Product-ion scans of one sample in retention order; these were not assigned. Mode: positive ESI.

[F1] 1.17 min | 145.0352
- 84.9599:86
- 97.0076:92
- 104.0085:22
- 118.0648:39
- 121.9661:64
- 122.0191:1000

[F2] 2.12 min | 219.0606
- 62.9820:120
- 75.9558:15
- 120.0808:33
- 129.1005:18
- 133.0236:165
- 149.0190:127
- 219.0605:1000

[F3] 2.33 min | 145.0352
- 84.9597:92
- 97.0076:88
- 121.9661:133
- 122.0191:1000

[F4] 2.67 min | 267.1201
- 86.0970:27
- 216.7795:29
- 267.1196:1000

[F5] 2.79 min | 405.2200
- 50.9182:50
- 55.9734:39
- 70.0651:55
- 79.0844:51
- 81.9980:54
- 86.0966:112
- 129.1023:53
- 164.8246:59
- 181.0013:52
- 232.2202:54
- 269.9640:54
- 405.2247:1000

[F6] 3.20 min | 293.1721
- 61.8978:45
- 61.9575:42
- 76.9648:45
- 160.1015:45
- 247.0761:186
- 293.1710:1000

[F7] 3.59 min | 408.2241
- 122.0064:21
- 136.0867:246
- 182.0923:1000
- 183.0956:32
- 375.3418:21
- 408.2240:464

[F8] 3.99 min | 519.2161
- 62.9821:70
- 87.9770:669
- 123.9224:32
- 152.9646:202
- 164.9218:46
- 255.7337:38
- 271.1025:645
- 272.1052:50
- 293.0840:797
- 294.0875:60
- 311.0946:1000
- 312.0982:36
- 339.1306:37

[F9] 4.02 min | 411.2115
- 62.9821:291
- 64.9777:12
- 302.9550:17
- 304.2320:12
- 393.2024:51
- 411.2113:1000

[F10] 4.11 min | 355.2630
- 81.0701:98
- 84.0795:58
- 93.0696:118
- 105.0697:94
- 107.0853:88
- 107.8963:74
- 121.1013:124
- 131.0850:66
- 159.1166:105
- 177.1273:150
- 212.1648:100
- 224.1069:65
- 273.7104:75
- 276.2348:93
- 294.2406:87
- 337.2511:98
- 355.2635:1000

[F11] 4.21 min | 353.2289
- 76.9326:26
- 89.8779:30
- 95.0854:26
- 110.9628:27
- 136.0325:30
- 183.1166:32
- 221.8236:30
- 223.1420:43
- 232.1219:222
- 243.1356:28
- 245.1812:25
- 250.1334:61
- 338.3195:30
- 353.2281:1000

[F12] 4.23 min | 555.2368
- 62.9821:271
- 87.9774:62
- 102.9739:107
- 105.0036:1000
- 127.9694:289
- 176.0452:27
- 187.0181:251
- 243.0945:32
- 247.1792:32
- 250.9022:28
- 267.1045:32
- 276.9025:31
- 285.1157:66
- 286.0993:406
- 289.1139:138
- 311.0947:842
- 329.1052:147
- 530.0439:30

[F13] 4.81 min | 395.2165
- 62.9821:362
- 74.8979:28
- 109.1009:25
- 253.9672:28
- 395.2161:1000

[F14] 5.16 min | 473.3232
- 80.9480:387
- 100.8844:21
- 125.9610:23
- 259.9248:21
- 293.9258:23
- 449.2542:40
- 450.2633:27
- 473.3235:1000

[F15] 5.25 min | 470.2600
- 59.9217:66
- 63.0051:59
- 80.9479:333
- 250.0023:83
- 298.2744:117
- 348.7859:75
- 429.2308:294
- 447.2406:1000
- 448.2449:148

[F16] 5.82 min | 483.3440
- 97.1005:39
- 167.9794:61
- 184.0730:281
- 269.2603:37
- 272.8660:40
- 299.2592:59
- 423.1877:46
- 467.3697:45
- 480.2721:41
- 483.3441:1000

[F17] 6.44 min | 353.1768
- 189.1557:72
- 333.1520:317
- 335.1646:535
- 353.1771:1000

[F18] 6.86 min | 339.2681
- 55.0548:55
- 81.0697:70
- 83.0855:89
- 95.0853:213
- 107.0856:107
- 109.1012:226
- 121.1008:67
- 123.1169:108
- 133.1008:91
- 149.1318:78
- 159.1167:86
- 161.1324:323
- 173.1328:60
- 175.1478:68
- 229.1586:68
- 273.1269:53
- 321.2575:356
- 339.2654:1000

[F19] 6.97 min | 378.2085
- 123.0440:93
- 335.1661:514
- 337.1823:1000
- 355.1918:596

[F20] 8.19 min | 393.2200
- 50.0131:55
- 52.9578:58
- 54.9225:71
- 64.0114:73
- 71.9800:59
- 75.0140:64
- 88.1103:71
- 213.9428:72
- 309.1516:282
- 311.1656:90
- 327.1618:116
- 329.1775:1000
- 332.8207:78
- 347.1888:440
- 356.3869:84
- 370.8710:69

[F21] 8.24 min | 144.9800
- 62.9294:198
- 103.9554:127
- 121.9659:1000
- 144.9819:37

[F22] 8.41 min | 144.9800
- 62.9294:198
- 103.9554:127
- 121.9660:1000
- 144.9819:36

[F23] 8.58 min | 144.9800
- 62.9294:199
- 103.9554:125
- 121.9660:1000
- 144.9820:35

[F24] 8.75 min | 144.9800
- 62.9294:180
- 103.9554:128
- 121.9660:1000
- 144.9820:35

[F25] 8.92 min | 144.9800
- 62.9294:198
- 103.9555:128
- 121.9660:1000
- 144.9819:37

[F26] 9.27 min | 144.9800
- 62.9294:188
- 103.9555:128
- 121.9660:1000
- 144.9820:35

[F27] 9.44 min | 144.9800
- 62.9294:171
- 103.9554:112
- 121.9661:1000
- 144.9822:37

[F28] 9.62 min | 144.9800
- 62.9294:183
- 103.9554:107
- 121.9661:1000
- 144.9821:36

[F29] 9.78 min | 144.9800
- 62.9294:199
- 103.9555:103
- 121.9660:1000
- 144.9823:23

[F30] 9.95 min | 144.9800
- 62.9294:215
- 103.9554:121
- 121.9660:1000

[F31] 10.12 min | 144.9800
- 62.9294:172
- 103.9554:110
- 121.9660:1000

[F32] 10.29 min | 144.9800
- 62.9294:192
- 103.9555:127
- 121.9661:1000
- 144.9819:27

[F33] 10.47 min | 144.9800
- 62.9294:197
- 103.9554:125
- 121.9660:1000
- 144.9821:43

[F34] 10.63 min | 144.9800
- 62.9294:194
- 103.9554:109
- 121.9660:1000
- 144.9820:27

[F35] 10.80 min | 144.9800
- 62.9294:222
- 103.9555:120
- 121.9660:1000
- 144.9822:33

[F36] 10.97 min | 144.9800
- 62.9294:184
- 103.9554:117
- 121.9660:1000
- 144.9820:34

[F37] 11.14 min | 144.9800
- 62.9294:188
- 103.9554:106
- 121.9660:1000
- 144.9821:39

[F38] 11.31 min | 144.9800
- 62.9294:193
- 103.9555:121
- 121.9660:1000
- 144.9820:34

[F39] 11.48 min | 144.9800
- 62.9294:189
- 103.9555:112
- 121.9660:1000
- 144.9819:34

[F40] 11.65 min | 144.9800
- 62.9294:195
- 103.9555:122
- 121.9660:1000
- 144.9819:40

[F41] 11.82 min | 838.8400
- 81.0750:25
- 90.9766:378
- 158.9640:595
- 226.9512:1000
- 226.9727:45
- 362.9272:145
- 386.0128:27
- 430.9091:35
- 481.7008:29
- 635.5872:26
- 659.0115:27

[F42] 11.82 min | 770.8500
- 90.9767:478
- 143.0648:24
- 158.9639:545
- 177.1471:28
- 226.9514:1000
- 294.2222:26
- 362.9277:99

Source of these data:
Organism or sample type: Rattus norvegicus
Acquired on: Q Exactive
Preparation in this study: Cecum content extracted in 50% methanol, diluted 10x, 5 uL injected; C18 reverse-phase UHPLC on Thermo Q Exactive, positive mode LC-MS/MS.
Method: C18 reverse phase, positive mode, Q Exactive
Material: cecum
Extract: 50% MeOH
Setting: site NY
Project: CMI - SEED - Cecum Metabolomics
